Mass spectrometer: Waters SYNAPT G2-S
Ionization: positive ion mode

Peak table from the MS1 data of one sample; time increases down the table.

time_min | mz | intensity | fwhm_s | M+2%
0.77 | 203.053 | 1.2e5 | 17 | -
0.77 | 144.102 | 2.0e4 | 12 | -
0.77 | 118.087 | 1.1e4 | 40 | -
0.77 | 169.986 | 4.2e3 | 12 | -
0.84 | 158.118 | 2.6e4 | 13 | -
0.90 | 135.003 | 4.7e3 | 20 | -
0.90 | 176.066 | 3.1e3 | 12 | -
0.98 | 184.980 | 3.0e3 | 15 | -
1.04 | 120.081 | 4.0e4 | 12 | -
1.04 | 188.071 | 3.2e4 | 12 | -
1.04 | 217.105 | 1.8e4 | 16 | -
1.04 | 146.060 | 1.6e4 | 12 | -
1.04 | 232.155 | 1.4e4 | 16 | -
1.04 | 349.183 | 1.3e4 | 16 | -
1.04 | 305.157 | 1.1e4 | 20 | -
1.04 | 249.061 | 6.2e3 | 16 | -
1.04 | 118.065 | 5.5e3 | 16 | -
1.04 | 144.081 | 5.4e3 | 16 | -
1.04 | 210.051 | 5.1e3 | 23 | -
1.04 | 201.074 | 4.2e3 | 12 | -
1.04 | 103.054 | 4.0e3 | 12 | -
1.04 | 166.086 | 3.6e3 | 16 | -
1.04 | 173.079 | 3.6e3 | 15 | -
1.04 | 170.061 | 2.7e3 | 20 | -
1.04 | 227.080 | 2.6e3 | 16 | -
1.04 | 233.982 | 2.4e3 | 23 | -
1.10 | 131.930 | 2.7e3 | 25 | -
1.10 | 215.972 | 2.6e3 | 23 | -
1.18 | 114.984 | 4.7e3 | 36 | -
1.23 | 174.034 | 2.7e3 | 40 | -
1.23 | 111.985 | 2.0e3 | 31 | -
1.23 | 113.976 | 1.8e3 | 59 | -
1.31 | 209.964 | 3.5e3 | 49 | 6
1.37 | 191.941 | 6.2e3 | 56 | -
1.45 | 287.941 | 2.9e3 | 40 | 15
1.51 | 155.003 | 4.4e3 | 59 | -
1.56 | 113.964 | 1.3e4 | 308 | -
1.56 | 141.959 | 8.2e3 | 64 | 5
1.91 | 120.081 | 1.2e4 | 15 | -
1.91 | 173.079 | 4.0e3 | 15 | -
1.91 | 103.055 | 1.7e3 | 12 | -
1.97 | 189.043 | 2.1e3 | 20 | -
2.03 | 349.183 | 3.1e4 | 23 | -
2.03 | 217.105 | 6.2e3 | 15 | -
2.03 | 213.110 | 2.1e3 | 20 | -
2.11 | 188.071 | 2.8e4 | 12 | -
2.11 | 393.209 | 1.8e4 | 16 | -
2.11 | 146.060 | 1.3e4 | 12 | -
2.11 | 144.081 | 5.0e3 | 12 | -
2.11 | 118.065 | 4.6e3 | 12 | -
2.11 | 261.131 | 3.7e3 | 28 | -
2.11 | 157.084 | 2.7e3 | 16 | -
2.17 | 437.235 | 7.5e3 | 16 | -
2.17 | 195.036 | 5.2e3 | 16 | -
2.17 | 197.128 | 4.2e3 | 16 | -
2.17 | 116.969 | 2.2e3 | 13 | -
2.25 | 481.261 | 1.2e4 | 13 | -
2.25 | 215.126 | 4.4e3 | 16 | -
2.25 | 225.110 | 4.0e3 | 25 | -
2.30 | 151.033 | 1.4e4 | 13 | -
2.38 | 525.287 | 8.7e3 | 12 | -
2.44 | 569.312 | 3.5e3 | 16 | -
2.50 | 318.165 | 4.4e3 | 15 | -
2.50 | 227.089 | 2.4e3 | 15 | -
2.58 | 209.079 | 8.8e3 | 16 | -
2.96 | 239.089 | 3.3e3 | 20 | -
3.04 | 260.186 | 1.9e3 | 12 | -
3.37 | 112.956 | 2.4e3 | 256 | -
3.43 | 241.105 | 9.0e3 | 28 | -
3.51 | 239.089 | 2.3e3 | 16 | -
3.57 | 208.944 | 3.5e3 | 244 | -
3.78 | 218.928 | 2.9e3 | 240 | -
3.98 | 185.115 | 3.6e3 | 13 | -
3.98 | 413.265 | 2.0e3 | 444 | -
4.11 | 250.900 | 2.1e3 | 277 | -
4.31 | 179.064 | 2.0e5 | 16 | -
4.31 | 181.060 | 6.3e3 | 25 | -
4.36 | 215.127 | 2.6e3 | 23 | -
4.44 | 211.094 | 1.3e4 | 16 | -
4.44 | 227.059 | 1.0e4 | 12 | -
4.44 | 283.050 | 9.4e3 | 15 | -
4.44 | 198.034 | 7.9e3 | 15 | -
4.44 | 233.076 | 7.7e3 | 20 | -
4.44 | 320.000 | 6.1e3 | 15 | -
4.44 | 139.007 | 4.5e3 | 20 | -
4.44 | 155.987 | 3.5e3 | 12 | -
4.44 | 209.049 | 3.1e3 | 12 | -
4.44 | 245.032 | 2.9e3 | 15 | -
4.44 | 140.069 | 2.4e3 | 248 | -
4.58 | 255.120 | 1.2e4 | 28 | -
4.58 | 151.923 | 2.9e3 | 249 | -
4.64 | 190.933 | 7.4e3 | 248 | -
4.71 | 130.967 | 2.6e3 | 244 | -
4.77 | 268.910 | 7.2e3 | 280 | -
4.83 | 313.161 | 1.8e3 | 15 | -
4.97 | 167.917 | 2.5e3 | 244 | -
5.10 | 192.949 | 1.8e3 | 252 | -
5.10 | 158.962 | 1.8e3 | 253 | -
5.18 | 152.017 | 1.6e4 | 15 | -
5.18 | 195.912 | 8.3e3 | 248 | -
5.18 | 233.115 | 2.8e3 | 15 | -
5.18 | 250.934 | 1.8e3 | 15 | -
5.24 | 137.988 | 8.6e3 | 272 | -
5.24 | 126.972 | 1.9e3 | 269 | -
5.29 | 245.895 | 3.3e3 | 288 | -
5.29 | 233.079 | 2.0e3 | 20 | -
5.51 | 755.369 | 7.6e3 | 13 | -
5.51 | 755.114 | 2.9e3 | 13 | -
5.51 | 236.939 | 2.4e3 | 249 | -
5.70 | 233.079 | 3.1e3 | 16 | -
5.76 | 117.935 | 1.8e3 | 236 | -
5.90 | 715.028 | 3.2e3 | 20 | -
5.90 | 715.202 | 2.6e3 | 25 | -
6.12 | 748.375 | 7.9e3 | 15 | -
6.12 | 714.872 | 3.8e3 | 28 | -
6.17 | 810.960 | 2.2e3 | 29 | -
6.17 | 777.209 | 2.0e3 | 32 | -
6.17 | 823.854 | 1.8e3 | 20 | -
6.23 | 269.136 | 1.2e5 | 16 | -
6.23 | 229.143 | 3.7e4 | 16 | -
6.23 | 848.375 | 1.0e4 | 21 | -
6.23 | 847.647 | 9.6e3 | 21 | -
6.23 | 848.692 | 8.5e3 | 16 | -
6.23 | 849.732 | 8.3e3 | 21 | -
6.23 | 847.742 | 8.1e3 | 21 | -
6.23 | 847.785 | 7.7e3 | 21 | -
6.23 | 848.466 | 7.7e3 | 21 | -
6.23 | 849.141 | 7.4e3 | 21 | -
6.23 | 813.751 | 7.3e3 | 12 | -
6.23 | 812.185 | 6.9e3 | 12 | -
6.23 | 812.355 | 6.8e3 | 12 | -
6.23 | 849.334 | 6.6e3 | 24 | -
6.23 | 847.920 | 6.3e3 | 12 | -
6.23 | 812.887 | 6.1e3 | 17 | -
6.23 | 849.596 | 6.0e3 | 16 | -
6.23 | 813.051 | 5.8e3 | 21 | -
6.23 | 849.280 | 5.3e3 | 12 | -
6.23 | 848.324 | 5.3e3 | 12 | -
6.23 | 847.375 | 4.8e3 | 21 | -
6.23 | 811.486 | 4.7e3 | 25 | -
6.23 | 814.229 | 4.7e3 | 12 | -
6.23 | 848.569 | 4.7e3 | 16 | -
6.23 | 812.928 | 4.5e3 | 12 | -
6.23 | 780.552 | 4.4e3 | 12 | -
6.23 | 812.620 | 4.2e3 | 12 | -
6.23 | 813.227 | 3.8e3 | 21 | -
6.23 | 810.669 | 3.7e3 | 21 | -
6.23 | 849.102 | 3.6e3 | 33 | -
6.23 | 811.039 | 2.8e3 | 29 | -
6.23 | 834.592 | 2.5e3 | 41 | -
6.23 | 777.593 | 2.2e3 | 24 | -
6.32 | 849.855 | 2.1e3 | 29 | -
6.32 | 848.135 | 2.0e3 | 41 | -
6.38 | 847.831 | 1.8e3 | 49 | -
6.38 | 812.223 | 1.8e3 | 33 | -
6.46 | 828.550 | 3.4e3 | 36 | -
6.52 | 703.573 | 2.0e3 | 82 | -
6.60 | 183.989 | 1.9e3 | 16 | -
6.72 | 673.228 | 2.4e3 | 20 | -
6.80 | 783.578 | 1.7e3 | 41 | -
6.94 | 213.146 | 1.0e4 | 17 | -
7.00 | 249.146 | 3.2e3 | 22 | -
7.14 | 261.110 | 2.3e4 | 17 | -
7.14 | 477.284 | 2.6e3 | 12 | -
7.14 | 811.668 | 2.0e3 | 100 | -
7.28 | 506.305 | 3.4e3 | 17 | -
7.28 | 528.316 | 3.4e3 | 17 | -
7.28 | 275.162 | 3.2e3 | 17 | -
7.28 | 440.264 | 2.8e3 | 13 | -
7.28 | 550.329 | 2.4e3 | 54 | -
7.34 | 277.141 | 2.6e3 | 20 | -
7.42 | 288.290 | 7.9e5 | 12 | -
7.42 | 289.178 | 2.7e3 | 20 | -
7.42 | 623.378 | 2.5e3 | 13 | -
7.48 | 302.269 | 5.0e3 | 29 | -
7.48 | 513.313 | 4.8e3 | 12 | -
7.48 | 579.352 | 3.5e3 | 20 | -
7.48 | 557.338 | 3.2e3 | 34 | -
7.48 | 601.363 | 2.6e3 | 13 | -
7.56 | 304.284 | 4.2e4 | 12 | -
7.56 | 167.994 | 2.2e4 | 16 | -
7.56 | 271.188 | 5.6e3 | 17 | -
7.62 | 286.274 | 1.3e4 | 16 | -
7.62 | 608.371 | 3.8e3 | 17 | -
7.62 | 228.269 | 2.3e3 | 16 | -
7.62 | 330.300 | 1.9e3 | 33 | -
7.62 | 652.899 | 1.8e3 | 29 | -
7.68 | 115.964 | 2.9e3 | 338 | -
7.76 | 275.161 | 7.9e3 | 17 | -
7.82 | 316.321 | 6.8e4 | 25 | -
7.82 | 100.957 | 3.9e3 | 172 | -
7.90 | 338.303 | 5.0e3 | 17 | -
7.90 | 447.273 | 4.4e3 | 24 | -
7.90 | 403.246 | 4.3e3 | 22 | -
7.90 | 469.286 | 4.0e3 | 12 | -
7.90 | 630.384 | 3.9e3 | 25 | -
7.96 | 272.295 | 1.2e4 | 29 | -
7.96 | 542.332 | 1.1e4 | 21 | -
7.96 | 586.359 | 6.8e3 | 24 | -
7.96 | 139.988 | 6.5e3 | 167 | -
7.96 | 564.847 | 6.1e3 | 21 | -
7.96 | 608.373 | 5.4e3 | 17 | -
7.96 | 561.869 | 1.9e3 | 22 | -
7.96 | 623.379 | 1.7e3 | 22 | -
8.04 | 476.294 | 1.8e4 | 12 | -
8.04 | 637.392 | 1.6e4 | 17 | -
8.04 | 498.307 | 1.5e4 | 21 | -
8.04 | 520.320 | 1.2e4 | 16 | -
8.04 | 659.406 | 1.0e4 | 21 | -
8.04 | 506.296 | 4.2e3 | 29 | -
8.04 | 681.921 | 3.9e3 | 24 | -
8.04 | 554.666 | 3.9e3 | 21 | -
8.04 | 476.617 | 3.5e3 | 21 | -
8.04 | 569.340 | 3.0e3 | 24 | -
8.04 | 461.943 | 3.0e3 | 21 | -
8.04 | 141.984 | 2.7e3 | 160 | -
8.04 | 758.567 | 2.6e3 | 70 | -
8.04 | 667.395 | 2.2e3 | 24 | -
8.04 | 550.320 | 1.8e3 | 38 | -
8.04 | 584.017 | 1.7e3 | 29 | -
8.10 | 593.365 | 2.7e4 | 21 | -
8.10 | 615.380 | 1.8e4 | 17 | -
8.10 | 454.281 | 1.6e4 | 26 | -
8.10 | 432.268 | 1.5e4 | 26 | -
8.10 | 510.638 | 7.5e3 | 30 | -
8.10 | 525.314 | 6.3e3 | 33 | -
8.10 | 590.890 | 5.9e3 | 26 | -
8.10 | 612.902 | 4.0e3 | 26 | -
8.10 | 623.366 | 3.8e3 | 16 | -
8.10 | 540.325 | 3.2e3 | 21 | -
8.10 | 333.167 | 1.8e3 | 21 | -
8.16 | 527.328 | 3.7e4 | 12 | -
8.16 | 549.340 | 3.7e4 | 21 | -
8.16 | 571.353 | 2.8e4 | 16 | -
8.16 | 688.427 | 1.7e4 | 12 | -
8.16 | 710.439 | 1.3e4 | 16 | -
8.16 | 466.615 | 9.6e3 | 12 | -
8.16 | 481.290 | 9.1e3 | 24 | -
8.16 | 732.452 | 7.0e3 | 21 | -
8.16 | 495.965 | 6.4e3 | 21 | -
8.16 | 559.338 | 6.3e3 | 24 | -
8.16 | 579.341 | 5.5e3 | 21 | -
8.16 | 685.947 | 5.3e3 | 34 | -
8.16 | 588.686 | 4.9e3 | 34 | -
8.16 | 574.012 | 4.5e3 | 38 | -
8.16 | 410.758 | 4.5e3 | 12 | -
8.16 | 754.466 | 4.4e3 | 33 | -
8.16 | 707.964 | 3.7e3 | 17 | -
8.16 | 603.699 | 2.8e3 | 21 | -
8.16 | 776.479 | 2.8e3 | 29 | -
8.16 | 734.567 | 2.3e3 | 42 | -
8.25 | 622.387 | 4.5e4 | 14 | -
8.25 | 483.302 | 3.9e4 | 14 | -
8.25 | 505.312 | 3.7e4 | 34 | -
8.25 | 644.401 | 3.6e4 | 21 | -
8.25 | 666.413 | 2.2e4 | 17 | -
8.25 | 529.987 | 1.3e4 | 14 | -
8.25 | 641.923 | 9.9e3 | 26 | -
8.25 | 544.660 | 8.6e3 | 33 | -
8.25 | 783.486 | 8.2e3 | 17 | -
8.25 | 652.391 | 7.3e3 | 12 | -
8.25 | 452.274 | 4.9e3 | 26 | -
8.25 | 674.404 | 4.2e3 | 24 | -
8.25 | 805.497 | 3.9e3 | 42 | -
8.25 | 264.269 | 3.4e3 | 17 | -
8.25 | 655.420 | 3.3e3 | 12 | -
8.25 | 513.804 | 2.1e3 | 21 | -
8.25 | 520.641 | 1.9e3 | 41 | -
8.25 | 170.096 | 1.8e3 | 108 | -
8.31 | 578.362 | 6.4e4 | 12 | -
8.31 | 600.374 | 5.5e4 | 21 | -
8.31 | 461.289 | 3.5e4 | 12 | -
8.31 | 717.448 | 2.2e4 | 17 | -
8.31 | 739.460 | 1.6e4 | 21 | -
8.31 | 485.961 | 1.6e4 | 12 | -
8.31 | 500.637 | 1.5e4 | 21 | -
8.31 | 259.168 | 1.5e4 | 17 | -
8.31 | 608.365 | 1.4e4 | 17 | -
8.31 | 575.883 | 1.3e4 | 12 | -
8.31 | 515.312 | 1.3e4 | 14 | -
8.31 | 761.473 | 1.0e4 | 25 | -
8.31 | 567.370 | 8.5e3 | 30 | -
8.31 | 608.035 | 6.5e3 | 21 | -
8.31 | 491.289 | 6.2e3 | 17 | -
8.31 | 611.396 | 5.8e3 | 17 | -
8.31 | 593.694 | 5.3e3 | 17 | -
8.31 | 622.710 | 4.1e3 | 22 | -
8.31 | 737.481 | 4.1e3 | 37 | -
8.31 | 652.061 | 2.1e3 | 34 | -
8.39 | 534.335 | 7.2e4 | 14 | -
8.39 | 556.349 | 6.0e4 | 22 | -
8.39 | 673.422 | 4.9e4 | 14 | -
8.39 | 695.434 | 3.1e4 | 22 | -
8.39 | 534.659 | 1.8e4 | 17 | -
8.39 | 456.610 | 1.4e4 | 14 | -
8.39 | 471.286 | 1.4e4 | 17 | -
8.39 | 564.009 | 1.2e4 | 30 | -
8.39 | 640.416 | 1.1e4 | 17 | -
8.39 | 681.411 | 9.7e3 | 12 | -
8.39 | 578.684 | 8.5e3 | 25 | -
8.39 | 659.902 | 7.0e3 | 43 | -
8.39 | 703.423 | 6.9e3 | 17 | -
8.39 | 627.383 | 6.6e3 | 47 | -
8.39 | 642.061 | 5.5e3 | 39 | -
8.39 | 539.988 | 4.6e3 | 33 | -
8.39 | 554.993 | 2.8e3 | 25 | -
8.39 | 618.037 | 2.8e3 | 38 | -
8.39 | 657.066 | 2.7e3 | 17 | -
8.39 | 829.511 | 2.5e3 | 30 | -
8.39 | 771.471 | 2.0e3 | 21 | -
8.39 | 686.083 | 1.7e3 | 25 | -
8.45 | 494.323 | 1.2e5 | 17 | -
8.45 | 629.396 | 7.9e4 | 21 | -
8.45 | 651.408 | 6.0e4 | 26 | -
8.45 | 490.310 | 5.1e4 | 12 | -
8.45 | 746.469 | 2.5e4 | 12 | -
8.45 | 626.917 | 2.0e4 | 26 | -
8.45 | 768.482 | 1.9e4 | 21 | -
8.45 | 516.306 | 1.7e4 | 25 | -
8.45 | 505.644 | 1.6e4 | 21 | -
8.45 | 583.357 | 1.2e4 | 30 | -
8.45 | 598.032 | 1.1e4 | 25 | -
8.45 | 790.495 | 1.0e4 | 26 | -
8.45 | 618.405 | 1.0e4 | 25 | -
8.45 | 612.707 | 8.1e3 | 30 | -
8.45 | 520.653 | 7.9e3 | 26 | -
8.45 | 812.505 | 6.3e3 | 42 | -
8.45 | 766.004 | 5.3e3 | 16 | -
8.45 | 638.383 | 4.6e3 | 21 | -
8.45 | 653.408 | 4.2e3 | 56 | -
8.45 | 603.362 | 3.7e3 | 38 | -
8.45 | 785.484 | 3.3e3 | 30 | -
8.45 | 303.196 | 2.8e3 | 42 | -
8.53 | 585.370 | 9.1e4 | 25 | -
8.53 | 607.383 | 6.9e4 | 16 | -
8.53 | 702.443 | 5.5e4 | 13 | -
8.53 | 724.456 | 3.7e4 | 21 | -
8.53 | 550.329 | 2.1e4 | 13 | -
8.53 | 554.006 | 1.8e4 | 13 | -
8.53 | 476.291 | 1.7e4 | 25 | -
8.53 | 568.682 | 1.5e4 | 21 | -
8.53 | 490.633 | 1.5e4 | 25 | -
8.53 | 583.394 | 1.3e4 | 13 | -
8.53 | 722.478 | 9.5e3 | 25 | -
8.53 | 841.533 | 9.0e3 | 69 | -
8.53 | 632.056 | 7.1e3 | 21 | -
8.53 | 646.731 | 7.0e3 | 25 | -
8.53 | 711.436 | 4.9e3 | 21 | -
8.53 | 594.358 | 4.4e3 | 21 | -
8.53 | 281.184 | 2.9e3 | 39 | -
8.60 | 542.321 | 3.5e5 | 18 | -
8.60 | 658.417 | 6.7e4 | 16 | -
8.60 | 680.430 | 5.5e4 | 18 | -
8.60 | 104.107 | 3.4e4 | 18 | -
8.60 | 775.491 | 2.4e4 | 16 | -
8.60 | 797.504 | 1.9e4 | 26 | -
8.60 | 677.952 | 1.7e4 | 26 | -
8.60 | 523.345 | 1.7e4 | 13 | -
8.60 | 539.332 | 1.3e4 | 26 | -
8.60 | 617.378 | 7.5e3 | 25 | -
8.60 | 795.025 | 6.8e3 | 13 | -
8.60 | 131.107 | 2.4e3 | 48 | -
8.66 | 636.404 | 1.0e5 | 25 | -
8.66 | 541.344 | 6.6e4 | 16 | -
8.66 | 731.464 | 4.4e4 | 13 | -
8.66 | 753.477 | 3.3e4 | 25 | -
8.66 | 633.926 | 2.5e4 | 13 | -
8.66 | 573.354 | 2.1e4 | 21 | -
8.66 | 524.657 | 1.9e4 | 16 | -
8.66 | 655.939 | 1.9e4 | 16 | -
8.66 | 588.030 | 1.8e4 | 21 | -
8.66 | 666.406 | 1.6e4 | 25 | -
8.66 | 644.392 | 1.6e4 | 18 | -
8.66 | 625.412 | 1.5e4 | 13 | -
8.66 | 750.999 | 1.2e4 | 13 | -
8.66 | 602.706 | 1.2e4 | 16 | -
8.66 | 651.735 | 6.3e3 | 25 | -
8.66 | 755.474 | 5.0e3 | 34 | -
8.66 | 145.123 | 4.3e3 | 83 | -
8.66 | 666.078 | 2.9e3 | 25 | -
8.66 | 189.149 | 2.9e3 | 47 | -
8.66 | 288.192 | 2.7e3 | 34 | -
8.66 | 310.205 | 2.6e3 | 30 | -
8.66 | 237.158 | 2.1e3 | 34 | -
8.74 | 592.378 | 1.1e5 | 14 | -
8.74 | 614.391 | 8.8e4 | 18 | -
8.74 | 687.438 | 7.1e4 | 14 | -
8.74 | 709.451 | 5.9e4 | 14 | -
8.74 | 544.003 | 2.4e4 | 18 | -
8.74 | 622.382 | 2.3e4 | 26 | -
8.74 | 706.972 | 1.9e4 | 26 | -
8.74 | 826.524 | 1.3e4 | 14 | -
8.74 | 728.986 | 1.3e4 | 18 | -
8.74 | 848.537 | 7.1e3 | 13 | -
8.74 | 620.399 | 6.4e3 | 16 | -
8.74 | 159.138 | 5.3e3 | 74 | -
8.74 | 813.512 | 5.3e3 | 113 | -
8.74 | 652.399 | 4.2e3 | 30 | -
8.74 | 203.164 | 3.3e3 | 60 | -
8.74 | 147.102 | 3.1e3 | 74 | -
